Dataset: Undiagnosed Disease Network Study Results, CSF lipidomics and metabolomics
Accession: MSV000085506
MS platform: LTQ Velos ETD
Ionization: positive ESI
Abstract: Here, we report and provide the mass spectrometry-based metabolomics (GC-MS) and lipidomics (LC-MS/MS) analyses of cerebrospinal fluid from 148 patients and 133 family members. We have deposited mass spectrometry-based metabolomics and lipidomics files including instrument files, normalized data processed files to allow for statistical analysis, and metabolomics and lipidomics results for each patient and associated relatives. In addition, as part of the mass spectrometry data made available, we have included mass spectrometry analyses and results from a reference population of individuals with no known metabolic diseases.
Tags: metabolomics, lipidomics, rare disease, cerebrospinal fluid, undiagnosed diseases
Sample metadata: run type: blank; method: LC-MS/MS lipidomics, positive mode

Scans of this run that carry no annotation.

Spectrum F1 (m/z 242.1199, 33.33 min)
109.0961 5
112.0892 9
128.1527 5
138.0956 6
140.0324 5
142.1366 8
145.9571 5
156.1133 12
164.1349 7
165.0522 5
166.1721 5
169.1557 20
182.0004 100
183.1111 22
184.1430 8
185.0981 6
193.9679 5
198.9738 6
200.1077 14
201.0346 7
224.0442 60
225.0281 25

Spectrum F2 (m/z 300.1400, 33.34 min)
97.9536 9
100.1172 10
115.0619 14
134.0847 21
138.1814 42
183.1537 32
189.0408 13
193.1699 4
214.8770 5
222.9133 25
225.2672 37
240.0323 43
242.1683 7
245.2007 9
246.1558 8
247.1550 10
254.2398 51
256.3102 15
258.9391 7
282.3422 100
283.1882 49
285.0924 9

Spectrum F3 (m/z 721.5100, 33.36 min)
107.9656 26
123.0411 82
137.0575 57
181.0835 47
195.0997 40
197.0795 39
211.0924 40
227.7580 24
237.1082 24
253.1396 38
255.1198 58
269.1342 25
271.1098 27
313.1643 33
325.1661 30
342.1556 23
357.1445 72
371.1606 100
372.1622 44
373.1524 37
595.3395 52
661.4471 33

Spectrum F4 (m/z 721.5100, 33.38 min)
325.3698 5
373.1964 5
387.3276 7
491.4782 5
531.5033 10
567.1882 5
575.2637 5
585.2634 7
591.3821 11
595.3528 24
619.6793 5
633.5504 9
636.2618 14
647.4905 8
659.5418 6
661.3701 26
663.4255 11
702.4653 7
703.6354 28
704.5218 13
713.0655 5
721.5074 100

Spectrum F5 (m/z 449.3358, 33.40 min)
95.0846 47
109.1005 48
123.0414 68
123.0793 58
123.1163 68
137.1323 42
151.1485 45
197.0752 42
235.1273 61
237.1086 41
262.9771 30
266.9784 34
277.9872 33
337.2354 100
347.2861 40
361.3014 77
389.1637 33
389.2334 69
389.2972 42
431.3131 100

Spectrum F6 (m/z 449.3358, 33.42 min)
123.0236 6
137.0836 7
151.1036 6
313.2087 6
318.9936 11
335.1604 8
349.3355 6
361.2782 21
367.1960 5
375.2413 18
387.2834 7
389.2304 56
390.1393 8
391.3387 21
403.4865 10
405.3170 7
408.0519 6
413.4876 19
431.3014 100
432.3420 18
440.2393 9
440.9335 7

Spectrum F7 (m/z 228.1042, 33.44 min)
72.0727 9
112.0375 23
128.0459 21
139.0353 12
140.0390 13
151.0979 9
154.9921 8
167.1275 12
168.0278 37
169.0237 56
170.0609 63
182.1435 10
183.9986 13
184.9825 7
186.1834 10
187.0125 16
192.1718 89
192.9612 19
200.0236 16
204.9916 13
210.0690 100
211.0745 91

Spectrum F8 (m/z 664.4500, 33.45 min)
377.2506 2
395.2639 6
439.2007 3
440.2055 4
495.2647 26
496.2676 59
551.3265 24
552.3308 100
607.3889 7
608.3932 59
629.5362 6
647.5451 13

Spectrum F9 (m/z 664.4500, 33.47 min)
551.2368 4
552.2565 17
607.4584 17
608.3113 100
629.4681 12
646.4843 11
647.4388 9

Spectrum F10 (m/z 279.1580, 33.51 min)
149.0230 100
279.1553 5

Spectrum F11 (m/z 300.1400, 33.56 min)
83.0395 16
98.1206 12
114.1028 30
140.0942 7
149.1860 42
154.0410 6
156.8663 10
170.9981 43
218.0786 18
227.0039 30
252.1744 6
264.1617 15
282.2383 100

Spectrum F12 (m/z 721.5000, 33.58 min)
101.9384 23
123.0414 89
137.0588 32
143.0743 22
181.0837 44
195.0984 40
211.0934 53
223.0492 21
251.2698 22
255.1215 41
295.1472 29
352.2596 22
357.1457 100
371.1624 94
372.1664 39
373.1565 30
402.3722 22
595.3296 42
605.3519 24
625.8235 22
659.1859 21
661.4289 68

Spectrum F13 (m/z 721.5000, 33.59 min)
271.1923 16
387.2128 17
431.3434 23
433.2452 19
531.3763 19
533.4165 27
575.3186 16
585.0795 26
586.1279 16
589.3603 18
591.4178 26
595.4277 30
603.4344 21
633.4561 29
636.2832 31
647.2680 38
660.7216 21
661.5435 97
663.4996 26
664.4952 19
703.3838 100
704.4876 36

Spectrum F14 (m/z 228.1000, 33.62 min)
97.1234 7
112.0803 13
114.1150 5
122.0803 7
129.9539 6
132.0323 4
133.9478 10
148.1382 4
151.1402 8
157.1754 4
168.0112 40
168.9775 39
169.9935 51
182.1265 11
183.1505 9
186.8911 47
192.1151 33
193.0603 19
196.0718 11
200.2464 6
210.1585 100
211.1607 69

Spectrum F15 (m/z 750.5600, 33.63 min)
129.0930 53
220.0404 57
248.0247 56
253.1481 48
290.3567 47
356.8930 48
357.1444 72
383.2889 55
426.8947 67
446.0585 55
535.2383 63
537.3477 52
692.4957 55
750.5607 100

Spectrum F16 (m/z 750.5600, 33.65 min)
359.2192 9
492.4410 10
505.2532 8
576.6081 9
614.1799 28
615.2081 9
620.4843 9
663.5046 11
665.2147 33
666.1421 24
674.5358 8
689.8421 9
691.1515 45
692.3439 59
693.3521 14
706.4664 8
714.7113 13
715.6287 16
716.6135 11
732.5272 82
733.3194 25
750.5620 100

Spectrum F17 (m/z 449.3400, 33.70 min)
123.0225 8
291.1977 6
312.9662 6
329.2392 6
333.1801 7
335.2412 12
349.3251 8
361.3034 21
364.0585 10
365.1723 6
367.0338 8
371.2903 8
375.2520 6
389.2229 54
390.2565 6
391.3170 16
403.2615 6
405.1889 7
413.3556 5
431.3958 100
432.2335 15
449.3451 84

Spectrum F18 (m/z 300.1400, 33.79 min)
74.0019 4
97.0509 17
98.0825 18
111.9994 9
114.0145 60
153.9668 17
162.1876 33
183.1472 10
187.1548 7
197.1201 9
199.9322 5
208.0991 8
215.0321 12
226.1576 36
235.0665 5
237.1371 17
240.0511 42
253.2822 44
264.2616 16
269.9658 7
282.0325 100
283.1071 86

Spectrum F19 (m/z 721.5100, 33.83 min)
123.0414 68
137.0574 71
181.0842 87
195.0978 56
197.0775 85
255.1202 69
269.1329 33
285.1288 33
311.1471 33
332.7717 31
347.8835 28
357.1484 100
358.1468 34
371.1594 81
372.1668 45
385.1809 42
391.4258 35
595.3347 56
595.4825 34
614.0561 28
661.4333 39
673.4530 29

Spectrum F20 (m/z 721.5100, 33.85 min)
309.2650 17
385.1457 15
401.3441 13
463.4180 20
531.3643 14
585.2014 29
591.2767 35
595.3622 25
605.3405 18
633.4405 23
636.2494 42
637.1718 12
639.3137 13
647.5020 16
661.4983 100
663.3433 30
665.3491 14
684.6167 13
685.5258 12
702.6212 20
703.5927 92
704.5021 31

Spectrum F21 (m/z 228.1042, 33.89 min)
99.0555 8
108.0529 7
110.9433 9
115.0524 10
127.1517 8
130.1479 7
139.9055 11
142.1114 22
154.0282 8
167.0706 7
168.1143 48
170.1175 39
182.1489 30
186.0895 35
187.0504 15
192.2483 30
193.1299 26
195.9311 7
200.1404 7
210.1004 100
211.1791 56
224.1624 6

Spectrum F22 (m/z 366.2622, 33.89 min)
116.9361 26
140.1408 26
149.1313 34
174.9649 25
180.9786 44
230.0214 41
237.8954 29
284.2942 34
320.2928 65
322.8614 30
348.2144 100
348.3262 57

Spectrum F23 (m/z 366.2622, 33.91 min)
123.0745 14
125.1237 7
205.0269 9
208.2275 9
222.1494 7
230.0063 7
276.3225 6
278.1610 9
279.1787 20
281.1747 11
281.8965 7
292.2991 16
293.2583 8
306.2928 30
307.2336 18
308.1685 19
309.1809 25
322.3288 7
330.2328 8
331.3403 13
348.3358 100
349.3774 52

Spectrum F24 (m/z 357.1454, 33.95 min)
113.0919 18
122.0429 13
123.0360 20
137.0171 19
193.0304 15
197.1197 23
202.0709 12
209.0381 69
225.1736 13
247.2171 14
253.0832 13
265.0791 35
269.1351 27
283.2166 75
296.2924 16
297.1379 29
299.1653 22
311.2544 19
321.1861 21
338.3747 16
339.2389 100
340.1810 19

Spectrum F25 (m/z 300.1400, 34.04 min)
94.9548 5
98.0148 15
116.0375 8
134.1254 16
144.1863 13
153.1100 17
160.8995 10
168.0716 20
169.1004 4
198.0700 6
212.1138 21
238.9528 4
240.1281 27
242.1783 10
254.2006 18
256.2698 4
264.1225 7
282.1960 100
283.1312 68

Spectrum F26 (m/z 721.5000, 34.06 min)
120.9100 22
123.0414 87
137.0571 36
181.0834 34
197.0767 35
226.9874 24
237.1118 29
255.1210 65
282.0147 27
357.1460 100
371.1643 73
372.1645 34
382.1023 23
385.1730 34
462.5409 25
465.4442 26
522.9491 25
549.3169 34
595.3340 67
605.3744 33
661.4432 43
701.2057 26

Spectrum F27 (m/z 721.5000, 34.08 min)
255.1775 14
385.2249 17
403.1078 16
515.2956 19
531.2261 40
585.0015 25
591.2997 31
595.2605 54
631.7633 24
633.4498 32
636.2427 34
647.3720 46
659.9037 15
660.7242 15
661.3950 79
663.1962 39
675.5687 16
685.1789 23
694.4168 21
702.6457 27
703.4403 100
704.5105 40
